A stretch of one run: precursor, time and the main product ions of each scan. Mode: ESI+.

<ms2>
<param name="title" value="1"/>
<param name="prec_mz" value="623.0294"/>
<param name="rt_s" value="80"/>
<mz>115.0835 129.1036 170.0423 185.0972 205.0977 238.1003 267.0669 286.1460 301.1873 330.1608 387.0691 388.0944 413.9753 458.2301 477.9848 480.4449 494.2586 540.0041 557.6033 591.5580 602.0441 623.0292</mz>
<intensity>27 27 27 25 27 28 25 23 24 23 27 31 34 27 33 31 23 84 24 25 23 100</intensity>
</ms2>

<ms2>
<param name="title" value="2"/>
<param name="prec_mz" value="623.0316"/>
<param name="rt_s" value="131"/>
<mz>128.9456 182.0781 201.1260 201.9783 215.1239 231.0908 272.1028 287.1321 293.1385 298.1386 329.1647 336.9459 343.1294 434.9561 456.0032 477.9963 489.0358 502.2987 513.3042 539.9991 541.0786 623.0342</mz>
<intensity>37 48 41 53 43 41 37 38 38 50 48 49 48 39 42 84 41 37 37 100 37 54</intensity>
</ms2>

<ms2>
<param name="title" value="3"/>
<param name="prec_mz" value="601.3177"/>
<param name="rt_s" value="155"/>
<mz>129.1007 155.0809 197.1289 215.1375 229.1530 240.1332 241.1305 243.1309 273.1563 286.1388 299.1371 323.1698 341.1835 351.1644 353.2140 369.1726 370.1747 399.2160 454.2630 482.2614 483.2620 601.3134</mz>
<intensity>29 16 21 19 19 77 18 31 18 17 16 20 18 44 19 100 17 19 33 56 18 26</intensity>
</ms2>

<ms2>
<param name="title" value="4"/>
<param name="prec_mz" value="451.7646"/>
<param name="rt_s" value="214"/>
<mz>120.0842 129.1019 132.1011 159.1120 160.1149 166.0847 171.1146 173.1277 174.1321 185.1270 187.1073 188.1084 197.1625 201.1232 215.1346 217.1191 229.1522 244.1248 285.1785 368.2009 369.1933 373.2145</mz>
<intensity>25 23 67 100 23 20 26 81 23 32 40 18 18 20 20 19 27 17 20 17 17 18</intensity>
</ms2>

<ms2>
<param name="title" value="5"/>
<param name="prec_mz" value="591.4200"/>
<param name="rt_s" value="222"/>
<mz>120.0807 121.0834 136.0758 141.0985 170.0578 183.1108 186.1642 187.1047 201.0841 201.1220 214.1148 217.1460 228.1350 229.1174 229.1512 261.1598 263.1365 286.1367 313.2203 376.2290 426.2302 543.3079</mz>
<intensity>100 26 39 33 25 26 26 26 47 87 63 27 29 74 45 36 31 53 38 26 30 28</intensity>
</ms2>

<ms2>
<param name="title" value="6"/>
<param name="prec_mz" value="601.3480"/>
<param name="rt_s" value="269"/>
<mz>62.0399 185.1613 200.1411 201.1210 215.1379 228.1322 229.1172 231.1709 310.0944 325.1877 341.2158 342.2021 343.2054 367.1924 431.3191 439.3243 440.2896 441.2828 442.2669 443.2620 444.2702 601.3391</mz>
<intensity>18 21 47 55 22 31 54 21 18 19 100 97 29 25 20 22 23 38 34 32 22 26</intensity>
</ms2>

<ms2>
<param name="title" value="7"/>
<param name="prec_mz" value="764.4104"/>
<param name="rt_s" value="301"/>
<mz>141.0997 159.0904 184.0716 185.0768 228.1370 230.0837 272.1749 300.1687 301.1727 321.0896 345.1574 357.0685 360.6835 369.1982 371.2048 373.1644 441.2341 466.2505 474.9707 486.2493 487.2508 754.2180</mz>
<intensity>13 15 66 21 14 16 19 100 12 14 13 14 12 12 15 24 29 22 12 69 13 12</intensity>
</ms2>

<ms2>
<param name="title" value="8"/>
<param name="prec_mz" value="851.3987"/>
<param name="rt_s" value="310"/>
<mz>101.0681 132.1090 184.0737 187.1093 203.1438 211.1049 215.1267 216.1396 218.0756 229.1440 233.1454 249.1573 277.1559 357.2091 409.2026 410.1602 423.3071 437.1885 438.1956 521.2338 631.1819 670.6326</mz>
<intensity>16 11 13 13 15 14 12 12 12 17 13 13 15 14 12 14 14 100 32 12 12 12</intensity>
</ms2>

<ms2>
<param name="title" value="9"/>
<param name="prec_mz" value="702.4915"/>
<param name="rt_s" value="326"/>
<mz>120.0794 136.0678 166.0638 177.1128 184.0717 205.2543 221.8698 233.1300 235.9580 272.2339 286.2823 286.3141 288.2874 289.2899 312.1694 337.1574 339.2874 359.0998 389.7015 437.1518 538.3493 626.9391</mz>
<intensity>5 5 5 4 43 5 5 4 5 5 6 5 100 28 4 5 7 4 6 6 5 4</intensity>
</ms2>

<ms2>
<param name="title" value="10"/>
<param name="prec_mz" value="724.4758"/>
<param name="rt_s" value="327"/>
<mz>110.0695 159.0909 173.0885 201.1542 268.1595 288.2997 289.3019 297.1372 310.2673 367.3393 399.0172 430.9977 437.1911 437.2768 438.1505 438.1927 438.2497 455.9904 472.1245 486.9017 570.8947 686.3674</mz>
<intensity>7 9 7 8 8 9 9 8 12 9 8 7 100 9 8 25 13 8 9 9 8 7</intensity>
</ms2>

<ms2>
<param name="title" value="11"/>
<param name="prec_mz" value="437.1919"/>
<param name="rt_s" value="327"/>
<mz>91.0521 110.0707 135.0819 135.1166 140.1463 165.0536 169.0924 189.0886 196.1033 200.9513 235.1314 248.1512 277.2188 278.9392 296.8735 303.1203 329.2044 342.1801 355.2306 399.0729 435.2754 437.1928</mz>
<intensity>10 16 12 10 11 19 10 11 10 11 12 10 10 11 10 18 12 10 10 10 13 100</intensity>
</ms2>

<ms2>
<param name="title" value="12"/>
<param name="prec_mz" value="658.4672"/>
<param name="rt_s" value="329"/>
<mz>132.1020 153.1142 159.0942 166.0688 170.0034 177.0836 194.0930 217.1342 240.2766 242.2853 243.1135 244.2628 245.2608 246.2804 264.2675 288.2917 326.0416 403.0255 415.2115 437.0144 437.1910 438.2056</mz>
<intensity>13 12 16 14 13 13 13 17 13 15 14 100 30 12 13 13 13 15 17 12 18 22</intensity>
</ms2>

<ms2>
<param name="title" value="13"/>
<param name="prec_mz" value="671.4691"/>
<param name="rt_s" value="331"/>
<mz>60.9970 119.0838 129.1021 135.0771 136.0747 174.1990 186.1221 195.0884 217.1400 227.0843 268.2202 287.2767 288.2882 289.2914 348.2292 354.0623 453.3410 548.9158 566.4235 567.4387 601.6758 671.4740</mz>
<intensity>11 11 24 15 11 9 15 8 9 8 19 13 100 21 9 9 11 9 10 9 9 14</intensity>
</ms2>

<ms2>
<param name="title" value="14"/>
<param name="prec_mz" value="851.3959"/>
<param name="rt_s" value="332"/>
<mz>187.0792 400.2526 427.0365 437.1388 437.1924 438.1964 438.2575 439.1941 441.0417 498.2744 542.8502 697.6351</mz>
<intensity>3 4 3 5 100 26 3 11 3 3 5 3</intensity>
</ms2>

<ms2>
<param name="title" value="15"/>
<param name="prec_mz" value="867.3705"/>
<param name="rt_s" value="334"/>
<mz>135.0818 136.0748 175.1317 221.0149 274.3271 298.0459 301.2114 318.9880 337.1063 340.6851 419.2598 420.2331 436.2715 437.1976 438.1967 450.3390 453.1660 454.1707 455.1623 547.2967 617.2762 839.3159</mz>
<intensity>6 6 8 8 7 6 7 6 7 7 6 6 6 6 7 8 100 35 17 6 7 6</intensity>
</ms2>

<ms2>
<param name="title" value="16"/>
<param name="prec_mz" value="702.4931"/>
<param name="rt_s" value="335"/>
<mz>184.0724 286.2687 288.2892 289.2921 437.1920</mz>
<intensity>25 4 100 18 4</intensity>
</ms2>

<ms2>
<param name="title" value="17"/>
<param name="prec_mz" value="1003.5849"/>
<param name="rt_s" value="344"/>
<mz>215.1503 231.1647 322.1737 340.1867 341.1815 348.1074 367.3587 407.1830 439.2554 457.2638 458.2655 459.2556 485.2588 502.2891 513.2327 524.2065 551.7800 570.3324 665.3468 750.3154 777.8531 928.4414</mz>
<intensity>7 8 9 11 8 12 8 8 9 100 29 7 7 8 11 8 8 7 9 7 7 10</intensity>
</ms2>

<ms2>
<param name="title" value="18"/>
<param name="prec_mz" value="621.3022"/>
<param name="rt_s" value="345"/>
<mz>119.0862 145.1029 176.9940 192.9568 229.1560 265.0085 282.2791 283.0190 292.1050 322.2451 341.3029 342.3091 351.8372 361.2737 420.0218 437.1915 438.2021 443.2632 484.7598 527.1506 540.0040 541.0236</mz>
<intensity>29 37 35 30 36 43 29 52 32 35 50 43 30 100 37 46 33 36 30 36 49 35</intensity>
</ms2>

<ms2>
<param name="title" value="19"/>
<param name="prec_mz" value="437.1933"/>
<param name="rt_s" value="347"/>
<mz>84.0822 110.0758 116.0130 119.0850 133.0635 137.1366 142.0243 153.0283 160.0788 170.9977 194.0517 201.0078 259.1024 260.1447 266.2825 267.2819 284.2924 289.1060 303.1167 304.1407 358.9946 437.1921</mz>
<intensity>6 5 6 10 6 6 8 6 6 6 5 6 8 6 38 8 14 5 29 6 6 100</intensity>
</ms2>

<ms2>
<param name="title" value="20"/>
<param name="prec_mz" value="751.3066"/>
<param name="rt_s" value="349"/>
<mz>104.1041 129.0585 135.0034 166.0844 168.0679 198.7876 333.2491 337.1059 337.2351 338.1118 392.6582 413.2863 437.1933 438.1928 440.1893 445.1220 461.1753 469.3517 480.2709 483.2246 493.3004 507.4308</mz>
<intensity>10 10 9 10 11 11 9 57 11 16 10 9 100 20 10 10 10 9 11 10 9 12</intensity>
</ms2>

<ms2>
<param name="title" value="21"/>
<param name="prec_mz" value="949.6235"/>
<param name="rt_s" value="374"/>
<mz>104.1050 184.0757 187.0719 347.1544 355.1965 376.1808 423.7405 430.2014 430.4199 439.2904 454.2955 484.3652 496.3400 496.3996 497.3434 497.4453 498.3479 518.3184 519.3203 544.3431 546.2785 568.3231</mz>
<intensity>9 17 10 9 10 9 9 11 12 10 14 12 100 10 26 9 13 39 17 11 9 11</intensity>
</ms2>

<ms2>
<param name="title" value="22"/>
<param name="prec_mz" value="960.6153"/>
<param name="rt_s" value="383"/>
<mz>184.0728 340.2997 438.2951 439.2861 462.3120 480.3041 481.3163 481.6914 482.3253 482.3560 482.4508 483.3501 504.3393 522.3558 522.9820 523.3607 524.3606 526.3174 527.2775 533.3564 544.3327 650.3009</mz>
<intensity>28 4 7 4 8 15 5 3 8 12 4 5 4 100 4 30 10 4 5 4 4 3</intensity>
</ms2>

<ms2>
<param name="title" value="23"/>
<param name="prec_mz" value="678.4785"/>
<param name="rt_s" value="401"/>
<mz>124.9972 127.1500 131.0715 133.0848 134.0903 147.0782 149.0958 177.1131 184.0717 185.0748 209.1158 221.1394 247.2070 253.1422 291.2310 292.2311 301.1353 317.2443 327.2032 335.2506 336.2562 662.4636</mz>
<intensity>10 10 21 86 9 8 11 32 100 15 17 22 29 11 65 20 9 11 9 8 8 11</intensity>
</ms2>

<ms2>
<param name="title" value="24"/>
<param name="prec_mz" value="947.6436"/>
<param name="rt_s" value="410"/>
<mz>126.0547 184.0736 294.3121 302.1814 310.3090 339.2940 341.3054 394.7205 435.3662 444.1532 464.3133 465.3143 466.3292 467.3295 468.3435 471.6536 482.3228 482.4062 483.3252 504.3022 587.2000 686.9608</mz>
<intensity>5 5 5 6 6 6 15 5 6 5 19 14 31 13 12 5 100 6 23 6 5 5</intensity>
</ms2>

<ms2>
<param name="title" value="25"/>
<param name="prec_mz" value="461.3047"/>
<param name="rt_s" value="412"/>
<mz>104.1040 111.1205 116.0154 136.9293 162.0203 165.0914 178.0106 180.0335 188.0648 238.0602 254.2819 270.2296 295.2410 312.2719 313.2719 314.2708 325.1090 398.2743 399.2751 400.2608 415.2925 437.4009</mz>
<intensity>10 12 15 10 39 11 10 11 10 10 24 10 10 100 41 13 10 14 16 10 19 13</intensity>
</ms2>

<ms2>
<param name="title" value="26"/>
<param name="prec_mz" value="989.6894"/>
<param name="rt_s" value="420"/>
<mz>104.1099 212.1019 321.2295 349.3237 357.2330 358.1705 366.0784 466.3280 488.3214 504.3309 510.3923 511.2918 524.3691 524.4399 525.3738 525.4521 526.2957 526.3789 527.3799 705.5687 742.1948 783.6490</mz>
<intensity>7 8 7 7 7 17 7 14 8 7 7 7 100 10 36 6 6 13 8 8 6 6</intensity>
</ms2>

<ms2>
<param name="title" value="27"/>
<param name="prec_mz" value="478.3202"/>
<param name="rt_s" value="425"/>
<mz>125.0701 141.1385 161.0153 162.0233 177.1152 196.1893 213.0150 227.1530 254.1516 254.2721 263.1923 283.1722 302.2191 308.3277 311.7687 314.2198 315.0484 363.3115 371.4571 374.3821 382.2421 478.3204</mz>
<intensity>7 10 7 9 7 9 9 7 8 8 9 11 9 23 8 9 7 9 7 7 9 100</intensity>
</ms2>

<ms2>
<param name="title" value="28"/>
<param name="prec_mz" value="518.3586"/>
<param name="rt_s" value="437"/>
<mz>105.0702 121.0944 140.0690 182.9510 184.0711 219.1867 264.2711 265.0086 271.1856 277.1778 324.3572 330.2766 346.3438 347.3497 364.1387 364.3573 365.3631 413.2863 414.2688 444.3266 445.3233 516.3217</mz>
<intensity>13 13 23 13 18 14 14 13 14 25 13 13 100 28 13 23 33 13 14 19 31 16</intensity>
</ms2>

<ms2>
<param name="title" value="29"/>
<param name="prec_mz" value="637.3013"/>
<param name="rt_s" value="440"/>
<mz>160.1262 184.0748 185.0780 206.1063 251.1721 264.2704 265.2505 270.2758 270.3139 271.1686 272.0859 305.2017 335.2216 352.2166 368.7344 525.1772 527.1784 574.2994 581.2394 581.3760 582.2460 637.3048</mz>
<intensity>11 36 12 13 13 12 12 15 37 12 12 11 12 13 12 31 19 12 100 14 16 11</intensity>
</ms2>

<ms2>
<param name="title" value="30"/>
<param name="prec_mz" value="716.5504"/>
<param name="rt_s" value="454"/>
<mz>96.0737 98.9412 104.1040 133.0839 141.1670 175.0949 177.1155 184.0723 185.0713 241.2977 270.3149 308.2916 335.1675 339.2842 340.2890 341.3055 393.2671 454.2891 575.5015 576.4926 577.5197 578.5193</mz>
<intensity>4 4 4 8 7 4 7 100 7 4 4 6 4 5 7 5 4 5 5 6 50 21</intensity>
</ms2>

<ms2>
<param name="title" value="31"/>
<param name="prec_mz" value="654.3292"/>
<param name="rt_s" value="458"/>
<mz>184.0713 187.0790 197.0560 219.0684 264.2595 267.1213 270.3227 323.1812 324.1988 350.2606 372.2891 464.4282 525.1790 526.1807 544.2955 581.1647 581.2401 581.3571 582.2504 637.3013 638.3011 639.3171</mz>
<intensity>19 10 10 12 21 17 19 22 10 10 17 14 16 13 11 10 100 11 18 79 38 13</intensity>
</ms2>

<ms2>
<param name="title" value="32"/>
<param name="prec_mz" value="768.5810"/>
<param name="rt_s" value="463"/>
<mz>109.1072 125.0020 129.1013 131.1055 132.1031 135.1187 164.0055 177.1709 184.0715 185.0747 186.0748 187.0765 203.1805 269.2411 341.2986 451.2822 508.3798 598.9728 625.5230 627.5313 630.5504 709.5058</mz>
<intensity>5 7 5 5 10 5 10 5 100 9 5 5 9 5 11 5 6 6 8 16 9 8</intensity>
</ms2>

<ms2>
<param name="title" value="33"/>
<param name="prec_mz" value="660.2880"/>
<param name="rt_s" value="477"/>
<mz>104.1039 121.0242 144.0605 156.1345 168.0573 184.0726 189.0937 197.0422 231.1581 238.1122 271.0345 341.1985 349.2461 409.3227 493.0567 502.4898 582.2440 598.7973 619.4108 658.2526 658.4720 660.2896</mz>
<intensity>19 16 17 17 17 45 18 17 15 19 22 20 17 15 24 16 17 16 17 17 23 100</intensity>
</ms2>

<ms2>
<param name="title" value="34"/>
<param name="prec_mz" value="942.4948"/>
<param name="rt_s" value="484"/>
<mz>168.0649 204.0851 215.0506 274.0894 292.0996 293.0997 366.1392 367.1365 368.1427 508.6931 520.5023 521.5075 538.5129 539.5159 544.9963 569.2177 571.2120 657.2340 659.2473 690.2429 731.2882 863.6308</mz>
<intensity>10 36 9 22 55 13 100 22 9 11 27 16 9 18 10 31 10 56 10 15 10 15</intensity>
</ms2>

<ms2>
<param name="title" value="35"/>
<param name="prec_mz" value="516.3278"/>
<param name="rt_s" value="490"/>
<mz>93.0717 138.0603 149.0558 169.0869 202.1227 205.1161 213.2645 220.1272 230.1141 231.1378 232.1230 248.1273 266.1367 267.1476 336.3543 344.1843 404.2027 405.2147 423.2205 456.2612 456.3080 516.3260</mz>
<intensity>10 10 15 10 20 10 13 11 16 10 10 31 39 11 11 26 17 21 14 13 39 100</intensity>
</ms2>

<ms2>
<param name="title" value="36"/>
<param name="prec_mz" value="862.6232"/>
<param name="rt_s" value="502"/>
<mz>126.0545 128.0553 147.0701 184.0713 186.0725 190.0597 204.0839 283.1942 323.1797 459.3661 463.3042 464.3042 477.3990 480.5312 495.4030 520.5049 521.5048 522.5106 601.5184 602.5258 604.5292 605.5543</mz>
<intensity>22 15 15 100 13 14 52 14 13 15 14 13 14 13 14 45 13 14 19 16 15 26</intensity>
</ms2>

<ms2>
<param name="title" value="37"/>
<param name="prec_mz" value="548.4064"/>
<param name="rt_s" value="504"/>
<mz>155.0089 178.1061 183.0637 185.0836 198.0509 207.0607 225.0702 243.1786 304.1126 346.7212 376.3945 377.3985 380.0808 392.3820 394.4003 394.4559 395.4054 407.4270 474.3793 474.4248 490.3066 548.4105</mz>
<intensity>13 9 20 10 9 15 14 9 10 9 100 20 9 9 22 9 11 9 16 9 12 27</intensity>
</ms2>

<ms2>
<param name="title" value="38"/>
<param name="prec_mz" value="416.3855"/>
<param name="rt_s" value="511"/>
<mz>109.0843 109.1009 111.1137 132.0792 132.1020 149.1288 150.0941 152.1049 153.0601 171.8120 184.0699 189.0283 212.9775 255.1574 276.2332 278.1726 282.2820 315.7406 316.2565 363.2777 364.2065 416.3842</mz>
<intensity>7 18 7 9 9 6 8 6 8 6 18 6 6 6 7 7 8 8 6 7 11 100</intensity>
</ms2>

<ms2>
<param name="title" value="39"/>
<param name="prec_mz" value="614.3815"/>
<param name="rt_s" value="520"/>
<mz>96.0483 117.0921 126.0544 133.0884 138.0549 139.0602 168.0650 169.0688 186.0737 187.0800 204.0854 205.0900 208.1058 264.2684 282.2745 366.1396 367.1439 502.4888 503.5071 504.5105 520.5059 521.5112</mz>
<intensity>10 7 17 7 82 10 95 18 39 26 100 9 7 28 8 33 24 13 11 13 66 25</intensity>
</ms2>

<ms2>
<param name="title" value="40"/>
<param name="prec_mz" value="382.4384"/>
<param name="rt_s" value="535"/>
<mz>78.0782 109.0967 113.0982 117.0900 123.0774 130.1589 155.1078 177.1628 184.0731 202.1587 214.2482 242.2926 264.2737 270.3117 297.9699 312.3234 317.1830 322.3476 340.3587 347.6578 373.8707 382.4377</mz>
<intensity>9 15 12 9 10 16 9 11 19 10 11 14 10 12 12 12 10 13 10 9 10 100</intensity>
</ms2>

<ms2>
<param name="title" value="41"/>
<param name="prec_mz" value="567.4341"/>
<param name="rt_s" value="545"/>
<mz>139.0352 146.1003 174.1301 175.1113 189.1155 193.0033 193.1248 202.1210 203.1223 204.1419 205.0916 220.1331 221.1346 230.1173 231.1269 248.1264 249.1291 249.1694 266.1376 267.1417 271.2635 283.2754</mz>
<intensity>7 9 18 13 7 7 8 20 12 14 8 17 13 14 10 100 13 8 92 18 8 7</intensity>
</ms2>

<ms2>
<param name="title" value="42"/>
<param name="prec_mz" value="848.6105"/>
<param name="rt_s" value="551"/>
<mz>184.0722 235.2352 250.2492 264.2688 342.1841 374.3601 468.5024 476.4888 477.5244 488.4799 489.4738 490.4870 494.5621 506.4916 507.4942 510.3143 560.2780 782.5665 801.5089 830.5945 832.5865 846.6003</mz>
<intensity>100 5 49 8 5 5 6 8 5 16 10 7 18 68 42 5 6 11 7 12 6 7</intensity>
</ms2>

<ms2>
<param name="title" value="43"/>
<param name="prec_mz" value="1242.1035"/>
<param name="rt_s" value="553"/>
<mz>184.0714 269.2247 366.1408 366.2082 367.1319 508.2361 590.6680 717.5954 722.5934 734.5458 741.5189 746.6035 759.5623 760.5855 761.5866 762.5892 782.5407 783.6333 787.6002 871.5802 880.5997 968.2015</mz>
<intensity>43 8 11 11 12 9 9 9 9 9 10 10 32 100 38 23 8 7 7 9 7 9</intensity>
</ms2>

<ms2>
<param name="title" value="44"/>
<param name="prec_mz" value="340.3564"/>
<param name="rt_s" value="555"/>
<mz>88.0726 117.1074 125.0029 137.0922 138.0878 152.1418 166.0586 173.1382 184.0732 189.0119 217.0904 225.1356 240.2274 264.2609 266.2860 284.2927 284.3465 285.2925 297.1509 298.3136 313.1957 340.3557</mz>
<intensity>8 6 6 8 7 7 7 8 8 9 7 7 7 8 11 17 13 8 7 7 7 100</intensity>
</ms2>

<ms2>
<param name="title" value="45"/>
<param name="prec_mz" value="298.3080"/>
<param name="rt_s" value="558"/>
<mz>93.0697 97.1069 98.0986 101.0899 109.1009 110.1079 111.1177 135.1139 154.0549 154.1586 156.0623 161.1010 173.0907 179.1020 184.1664 185.1915 195.1270 200.1992 201.0748 264.8393 282.2916 298.3079</mz>
<intensity>6 9 14 7 12 9 6 16 8 7 8 8 9 8 7 7 9 6 6 6 9 100</intensity>
</ms2>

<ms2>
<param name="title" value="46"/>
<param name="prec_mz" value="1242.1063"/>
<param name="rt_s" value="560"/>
<mz>168.0599 184.0697 326.3430 366.1382 494.5688 592.4135 615.5731 703.6017 746.6075 747.5807 748.6041 758.5659 759.5809 760.5837 761.5806 761.7587 762.5829 762.6296 763.6238 781.5316 786.6072 808.5908</mz>
<intensity>13 26 11 18 19 12 11 11 14 13 13 30 18 100 28 11 11 11 13 11 18 11</intensity>
</ms2>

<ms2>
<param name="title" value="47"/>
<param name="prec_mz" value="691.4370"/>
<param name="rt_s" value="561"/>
<mz>49.0027 124.8635 132.1065 156.0799 157.0972 184.0716 187.0749 205.0889 251.1445 252.0905 269.0993 271.1066 287.1216 320.1545 325.1606 326.1789 354.3692 549.4913 631.4196 688.4734 689.6148 691.4373</mz>
<intensity>9 9 10 9 8 100 8 10 9 19 16 8 9 10 10 11 9 10 11 29 11 85</intensity>
</ms2>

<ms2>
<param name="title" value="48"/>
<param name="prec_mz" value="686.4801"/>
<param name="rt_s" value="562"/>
<mz>122.0365 133.0884 177.0913 184.0724 205.0802 223.0942 227.2039 233.0777 251.0891 252.0970 269.1004 270.1041 279.1602 307.1543 308.1479 309.1514 311.1089 325.1640 326.1692 437.2882 610.4641 666.3041</mz>
<intensity>10 9 9 49 28 27 10 14 80 24 100 33 18 15 43 22 14 53 10 10 10 9</intensity>
</ms2>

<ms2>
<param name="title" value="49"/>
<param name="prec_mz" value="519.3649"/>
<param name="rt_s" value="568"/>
<mz>122.0564 124.0851 138.0633 139.1126 147.0581 155.0584 182.0484 182.0993 187.1091 225.0757 225.1831 233.1115 258.1315 264.2654 282.2885 407.2357 408.2467 480.5068 484.8549 517.3594 517.5344 519.3698</mz>
<intensity>23 15 15 21 20 16 22 16 13 14 18 20 14 16 20 91 26 37 21 18 14 100</intensity>
</ms2>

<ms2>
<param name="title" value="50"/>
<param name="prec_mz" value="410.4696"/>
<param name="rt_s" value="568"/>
<mz>62.0540 95.0886 97.1031 99.1291 124.9968 128.0599 130.0493 136.1233 140.1461 147.1136 158.1878 179.0649 184.0681 186.2156 214.2556 239.0579 242.2958 264.2738 284.2859 365.3680 400.2009 410.4680</mz>
<intensity>9 12 15 14 10 9 11 11 11 8 19 8 13 8 12 10 10 7 7 12 7 100</intensity>
</ms2>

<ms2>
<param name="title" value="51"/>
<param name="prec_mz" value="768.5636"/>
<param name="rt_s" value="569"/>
<mz>109.1051 146.9801 164.0116 184.0726 185.0791 186.0821 203.1805 215.1178 300.1599 341.2978 352.1721 481.5100 482.3329 585.5254 625.5508 627.5304 627.6154 628.5403 629.5378 709.5147 710.5154 766.5652</mz>
<intensity>5 6 8 100 8 3 5 4 4 11 5 5 4 6 3 9 4 6 6 12 6 5</intensity>
</ms2>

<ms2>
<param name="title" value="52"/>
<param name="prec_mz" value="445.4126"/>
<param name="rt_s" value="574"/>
<mz>109.0780 139.0422 165.0992 175.0867 181.0519 189.0772 219.2038 231.1700 233.1660 312.3234 345.3415 346.2212 377.3455 386.2709 402.1913 415.1826 418.3804 428.4051 443.3528 445.4127</mz>
<intensity>15 11 12 12 12 12 11 13 8 10 5 6 9 9 13 6 8 10 16 100</intensity>
</ms2>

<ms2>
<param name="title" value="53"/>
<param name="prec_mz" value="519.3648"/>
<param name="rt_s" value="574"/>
<mz>98.1028 110.0769 133.0853 135.1096 181.0510 238.1555 264.2756 268.2963 277.0997 295.1207 297.1270 322.7838 351.1785 352.0681 407.2403 408.2419 409.2380 435.3334 463.3121 473.6894 517.4060 519.3653</mz>
<intensity>4 3 4 4 4 3 3 4 3 8 3 4 3 3 42 15 3 3 4 3 6 100</intensity>
</ms2>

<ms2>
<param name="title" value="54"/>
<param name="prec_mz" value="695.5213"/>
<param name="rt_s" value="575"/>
<mz>153.1020 166.1125 183.2064 204.9582 228.1341 229.1560 231.1614 246.1449 256.1348 274.1438 275.1490 277.1758 292.1453 302.1326 320.1505 321.1508 338.1503 349.2132 358.2003 376.2059 395.2206 437.3472</mz>
<intensity>9 8 8 8 9 8 8 14 11 24 9 8 18 22 100 20 18 8 9 20 8 8</intensity>
</ms2>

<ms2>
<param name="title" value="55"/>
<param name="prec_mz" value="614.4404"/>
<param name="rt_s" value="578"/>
<mz>98.0751 100.0773 118.0871 121.0943 124.0696 133.0839 175.0763 177.0844 193.1166 204.1307 235.0549 239.0856 250.9991 267.0841 268.2499 275.2231 446.2417 500.7179 502.3111 503.3243 553.3676 614.4355</mz>
<intensity>21 16 16 23 16 20 16 16 16 16 26 16 17 24 17 16 17 16 30 18 26 100</intensity>
</ms2>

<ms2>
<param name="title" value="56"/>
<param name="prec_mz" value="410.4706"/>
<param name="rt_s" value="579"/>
<mz>111.1138 115.0729 125.0681 144.1371 158.1958 179.1264 179.9974 185.0730 186.2207 191.1084 214.2517 217.7617 264.2657 266.1874 278.0701 289.2412 290.1581 315.2996 347.2995 401.0370 408.9052 410.4713</mz>
<intensity>3 3 3 4 3 2 3 3 5 3 3 3 3 3 3 3 3 3 4 4 5 100</intensity>
</ms2>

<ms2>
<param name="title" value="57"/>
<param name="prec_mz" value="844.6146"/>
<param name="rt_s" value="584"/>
<mz>133.1182 175.0946 184.0717 185.0716 192.1151 228.0827 270.2432 275.1109 398.3142 408.2375 410.4720 454.5096 480.4980 482.4113 482.5204 483.5252 494.5671 495.5608 504.3984 549.5071 573.4875 601.5341</mz>
<intensity>8 7 100 10 7 7 7 7 7 7 8 8 7 8 7 7 11 9 9 9 9 10</intensity>
</ms2>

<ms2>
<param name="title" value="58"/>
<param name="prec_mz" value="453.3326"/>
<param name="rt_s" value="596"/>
<mz>95.0865 119.0318 155.1081 156.0750 158.1530 187.0350 187.0740 188.0400 205.0404 211.0557 225.2370 227.1653 227.2559 230.2469 235.1891 240.2644 254.2813 258.2794 313.2133 321.2748 436.4826 437.4903</mz>
<intensity>5 4 5 4 4 100 6 13 5 5 5 4 4 6 5 6 7 7 5 4 11 6</intensity>
</ms2>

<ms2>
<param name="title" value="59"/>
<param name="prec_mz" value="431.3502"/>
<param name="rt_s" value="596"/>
<mz>135.0786 137.0618 137.0899 149.0585 149.0990 151.0704 165.0526 165.0899 167.0679 177.0915 179.0703 181.0816 184.0683 189.0905 191.1052 203.1066 205.1223 207.1009 215.1424 221.1124 233.1520 277.2121</mz>
<intensity>17 23 27 13 14 35 18 100 66 22 15 14 14 23 45 25 21 22 21 16 17 16</intensity>
</ms2>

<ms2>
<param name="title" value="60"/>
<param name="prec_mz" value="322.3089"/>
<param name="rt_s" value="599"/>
<mz>97.0581 111.0634 111.1221 117.9952 119.0816 160.1238 173.0518 188.0866 201.1653 242.1289 244.7589 248.1948 257.2542 260.1379 284.1219 301.6841 317.0135 318.3066 320.2814 320.3170 320.6800 322.3094</mz>
<intensity>10 11 7 11 11 7 6 11 9 9 10 10 9 7 12 9 5 7 8 6 7 100</intensity>
</ms2>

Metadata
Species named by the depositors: Pseudomonas aeruginosa group
Mass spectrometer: maXis
Run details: material: sputum (uncultured); health: cystic fibrosis
Dataset: WinCF pH Experiments
